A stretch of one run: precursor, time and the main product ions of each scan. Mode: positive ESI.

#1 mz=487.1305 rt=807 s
- 244.182	57
- 375.150	73
- 383.055	51
- 401.854	136
- 414.954	394
- 428.950	121
- 431.220	1000
- 441.435	58
- 446.119	44
- 451.218	45
- 469.106	209
- 470.286	54

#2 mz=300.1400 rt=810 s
- 153.034	43
- 163.045	128
- 168.062	84
- 169.221	89
- 225.915	77
- 246.024	108
- 254.897	65
- 258.084	81
- 282.267	601
- 283.157	1000

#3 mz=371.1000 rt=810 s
- 266.999	277
- 285.010	569
- 355.070	1000

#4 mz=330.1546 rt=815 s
- 97.003	47
- 145.055	68
- 186.065	177
- 201.075	63
- 206.162	52
- 207.108	1000
- 245.015	44
- 268.216	287
- 269.291	126
- 272.127	83
- 294.132	78
- 312.320	220
- 313.161	439
- 322.085	57

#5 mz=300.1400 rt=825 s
- 83.088	113
- 125.006	96
- 143.117	157
- 168.000	139
- 225.268	100
- 240.152	203
- 241.082	134
- 260.248	91
- 264.079	143
- 271.227	112
- 272.196	94
- 282.125	1000
- 283.127	744
- 283.995	125

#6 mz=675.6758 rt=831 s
- 184.073	1000
- 185.077	299
- 186.078	125

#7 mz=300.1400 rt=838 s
- 123.121	141
- 125.024	161
- 140.097	60
- 165.081	78
- 222.096	72
- 240.192	172
- 242.180	101
- 246.143	93
- 254.229	203
- 259.063	47
- 265.310	105
- 272.144	44
- 282.109	728
- 283.322	1000

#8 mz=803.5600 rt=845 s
- 219.174	1000
- 220.178	807
- 221.181	155

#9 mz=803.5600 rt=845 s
- 203.057	64
- 204.070	56
- 219.132	1000
- 220.129	690
- 221.089	186
- 730.432	69
- 785.697	130
- 786.423	231

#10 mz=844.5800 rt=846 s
- 264.176	950
- 502.439	708
- 504.508	458
- 520.483	1000
- 584.539	213
- 624.470	202
- 682.518	273
- 728.561	161
- 759.580	250
- 785.432	331
- 786.562	390
- 788.328	429
- 825.829	191
- 826.792	516

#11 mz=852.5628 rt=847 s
- 563.178	197
- 631.157	128
- 683.219	232
- 732.236	171
- 750.907	151
- 758.502	129
- 767.359	1000
- 768.299	169
- 789.511	144
- 792.468	366
- 795.239	245
- 808.394	157
- 834.284	523
- 835.360	898

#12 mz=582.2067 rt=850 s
- 237.080	1000
- 311.099	58

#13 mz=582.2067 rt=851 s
- 237.150	823
- 238.027	140
- 311.110	176
- 355.067	55
- 371.070	142
- 532.234	162
- 533.171	1000
- 533.798	474

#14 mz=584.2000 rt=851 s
- 237.080	1000
- 238.080	306
- 239.076	551
- 311.098	50
- 313.095	58

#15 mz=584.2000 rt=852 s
- 236.982	217
- 237.994	94
- 239.010	149
- 373.013	42
- 534.973	1000

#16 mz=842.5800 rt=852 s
- 333.405	257
- 543.280	293
- 599.184	349
- 642.680	397
- 706.863	356
- 755.667	250
- 757.699	1000
- 762.635	449
- 781.085	305
- 782.792	519
- 784.864	645
- 824.101	436
- 824.841	221
- 833.262	596

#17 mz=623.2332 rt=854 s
- 213.257	44
- 337.295	110
- 477.376	63
- 485.212	50
- 487.170	76
- 493.321	72
- 511.207	119
- 562.930	131
- 567.265	1000
- 604.543	94
- 615.135	175

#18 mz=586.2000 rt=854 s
- 237.080	655
- 238.080	414
- 239.076	1000
- 240.077	223
- 241.072	155
- 313.096	84

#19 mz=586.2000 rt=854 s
- 237.009	102
- 238.016	74
- 239.009	205
- 240.040	50
- 241.049	47
- 373.035	40
- 536.996	1000

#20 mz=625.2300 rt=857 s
- 143.101	984
- 263.172	465
- 363.999	814
- 387.167	899
- 397.366	453
- 456.235	490
- 524.736	472
- 541.177	610
- 543.398	395
- 565.087	573
- 568.336	366
- 569.275	526
- 579.203	1000
- 607.553	974

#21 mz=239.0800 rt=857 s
- 89.064	612
- 101.120	291
- 107.089	240
- 114.026	93
- 126.999	84
- 133.138	948
- 159.045	66
- 163.175	168
- 180.066	97
- 180.914	130
- 197.003	128
- 210.762	106
- 219.776	157
- 221.086	1000

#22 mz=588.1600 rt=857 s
- 237.083	50
- 237.970	48
- 239.073	194
- 240.010	75
- 241.014	76
- 537.109	43
- 538.118	132
- 539.050	1000

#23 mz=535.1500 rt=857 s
- 149.045	56
- 163.061	143
- 207.032	76
- 221.084	95
- 225.043	173
- 227.040	85
- 237.080	1000
- 238.080	289
- 239.076	534
- 311.098	289
- 312.099	156
- 313.096	367
- 343.017	83
- 361.024	49

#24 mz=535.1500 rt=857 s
- 237.077	1000
- 238.074	327
- 239.076	708
- 311.108	182
- 312.172	76
- 313.104	222

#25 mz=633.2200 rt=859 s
- 136.001	570
- 154.892	741
- 159.997	626
- 190.129	650
- 195.766	522
- 195.774	512
- 255.977	697
- 277.313	676
- 306.851	1000
- 513.232	697
- 631.441	722

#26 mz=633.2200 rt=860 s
- 283.104	157
- 306.857	240
- 337.210	122
- 411.189	116
- 474.995	173
- 503.495	110
- 543.370	115
- 545.098	241
- 548.066	120
- 563.059	152
- 573.401	310
- 577.383	176
- 614.717	321
- 615.518	1000

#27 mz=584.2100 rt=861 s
- 237.080	1000
- 238.080	313
- 239.076	524
- 311.098	54
- 313.096	62

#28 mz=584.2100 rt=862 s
- 237.103	192
- 238.080	61
- 239.107	143
- 373.131	48
- 535.089	1000

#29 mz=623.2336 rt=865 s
- 184.998	122
- 199.047	120
- 313.267	596
- 337.293	281
- 511.272	132
- 548.869	110
- 562.642	109
- 563.332	181
- 567.225	1000
- 576.971	250
- 604.401	208
- 605.396	493
- 606.303	151
- 614.969	153

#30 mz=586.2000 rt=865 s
- 237.080	680
- 238.080	431
- 239.076	1000
- 240.078	231
- 241.072	169
- 313.095	71
- 315.092	41

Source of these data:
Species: Homo sapiens
Instrument: LTQ Velos ETD
Preparation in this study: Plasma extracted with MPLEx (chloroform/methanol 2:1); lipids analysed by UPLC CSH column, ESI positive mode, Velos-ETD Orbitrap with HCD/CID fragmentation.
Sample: clinical group: undiagnosed disease network participant (proband or relative); method: LC-MS/MS lipidomics, positive mode; material: blood plasma
Title: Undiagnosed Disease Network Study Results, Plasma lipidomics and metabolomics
